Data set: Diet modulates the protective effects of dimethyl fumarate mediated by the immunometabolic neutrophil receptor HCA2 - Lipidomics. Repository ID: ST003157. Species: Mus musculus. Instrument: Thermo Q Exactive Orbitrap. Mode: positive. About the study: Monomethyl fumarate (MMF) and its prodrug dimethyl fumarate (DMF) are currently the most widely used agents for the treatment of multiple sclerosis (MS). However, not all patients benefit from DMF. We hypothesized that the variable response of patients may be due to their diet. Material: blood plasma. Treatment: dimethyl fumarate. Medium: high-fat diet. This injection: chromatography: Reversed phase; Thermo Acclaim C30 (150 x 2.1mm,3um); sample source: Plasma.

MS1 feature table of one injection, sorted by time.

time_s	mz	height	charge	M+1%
1255	653.5499	7.0e6	-	-
1255	1840.5462	4.5e6	1	124
1255	688.6018	4.2e6	1	50
1255	964.8334	3.8e6	-	-
1255	589.5180	3.1e6	1	39
1255	563.5026	2.9e6	-	-
1255	591.5340	2.6e6	-	-
1255	1866.5616	2.0e6	-	-
1255	1771.5622	1.9e6	-	-
1255	943.7747	1.3e6	-	-
1257	868.7450	5.0e6	1	33
1257	708.5775	2.1e6	-	-
1257	967.8478	1.9e6	-	-
1257	537.4870	1.7e6	-	-
1257	565.5187	1.5e6	-	-
1257	367.3354	1.2e6	-	-
1260	702.6180	9.9e6	1	57
1260	940.8290	6.8e6	-	-
1260	919.7716	5.4e6	-	-
1260	381.3508	4.5e6	-	-
1260	1065.9319	2.8e6	1	86
1260	632.6335	2.1e6	-	-
1260	561.5240	2.0e6	-	-
1260	617.5503	1.3e6	-	-
1263	1604.3556	1.0e7	1	97
1263	1553.3260	6.1e6	-	-
1263	1552.3240	3.6e6	-	-
1263	1030.8747	3.2e6	1	70
1263	1812.6025	2.9e6	-	-
1263	1843.5664	1.6e6	1	84
1263	1838.6189	1.2e6	-	-
1266	1079.9448	8.6e6	1	72
1266	885.7916	6.8e6	-	-
1266	860.7764	5.8e6	1	37
1266	949.7456	5.3e6	-	-
1266	897.7320	4.8e6	-	-
1266	944.8403	4.3e6	-	-
1266	1818.5639	3.7e6	-	-
1266	923.7477	3.2e6	1	66
1268	580.5385	5.8e6	-	-
1268	829.7268	4.8e6	1	55
1268	960.8002	2.5e6	-	-
1268	1053.9296	2.4e6	1	44
1268	966.8450	2.1e6	-	-
1271	1387.2002	9.2e6	-	-
1271	981.8674	8.6e6	-	-
1271	895.7720	2.4e6	-	-
1274	864.7998	8.8e6	1	74
1274	273.2572	7.5e6	1	25
1274	259.2416	6.4e6	1	28
1274	369.3823	5.7e6	-	-
1274	690.6986	5.4e6	-	-
1274	676.6015	2.3e6	-	-
1274	369.3962	1.8e6	-	-
1274	271.2414	1.2e6	-	-
1277	1351.2041	7.4e6	1	93
1277	340.7964	6.6e6	2	48
1277	257.2259	6.3e6	1	22
1277	341.0471	6.1e6	-	-
1277	313.2884	5.3e6	-	-
1277	1365.0352	5.2e6	3	159
1277	838.7865	4.9e6	1	63
1277	1364.4289	4.7e6	-	-
1277	2709.3734	4.3e6	-	-
1277	299.2728	3.2e6	-	-
1277	285.2572	3.1e6	-	-
1277	327.3035	2.4e6	1	24
1277	1007.8833	2.0e6	-	-
1277	261.2570	2.0e6	-	-
1277	2713.3309	1.7e6	1	139
1277	897.7743	1.7e6	-	-
1277	663.4538	1.1e6	-	-
1277	255.2099	1.0e6	-	-
1280	711.5478	2.1e6	-	-
1280	921.7898	1.6e6	-	-
1282	942.8487	7.2e6	1	80
1282	631.5656	4.8e6	1	54
1282	700.6099	4.1e6	-	-
1282	886.8222	3.9e6	-	-
1282	969.8662	1.7e6	-	-
1282	968.8621	1.4e6	-	-
1285	305.2468	7.5e6	1	25
1285	912.8394	1.2e6	1	66
1288	1988.7867	8.1e6	1	127
1288	991.9197	8.0e6	1	84
1288	1942.7203	8.0e6	1	133
1288	2015.8117	4.3e6	-	-
1288	1297.1617	2.2e6	-	-
1288	1247.1502	1.7e6	-	-
1288	2003.8108	1.4e6	-	-
1290	2612.3735	5.8e6	1	182
1290	328.7966	4.9e6	2	46
1290	329.0471	4.3e6	-	-
1290	2616.3821	4.0e6	-	-
1290	370.3737	3.1e6	-	-
1290	962.8215	2.5e6	-	-
1290	369.2721	2.0e6	-	-
1290	1237.1533	1.7e6	-	-
1290	386.3769	1.7e6	-	-
1290	369.4239	1.6e6	-	-
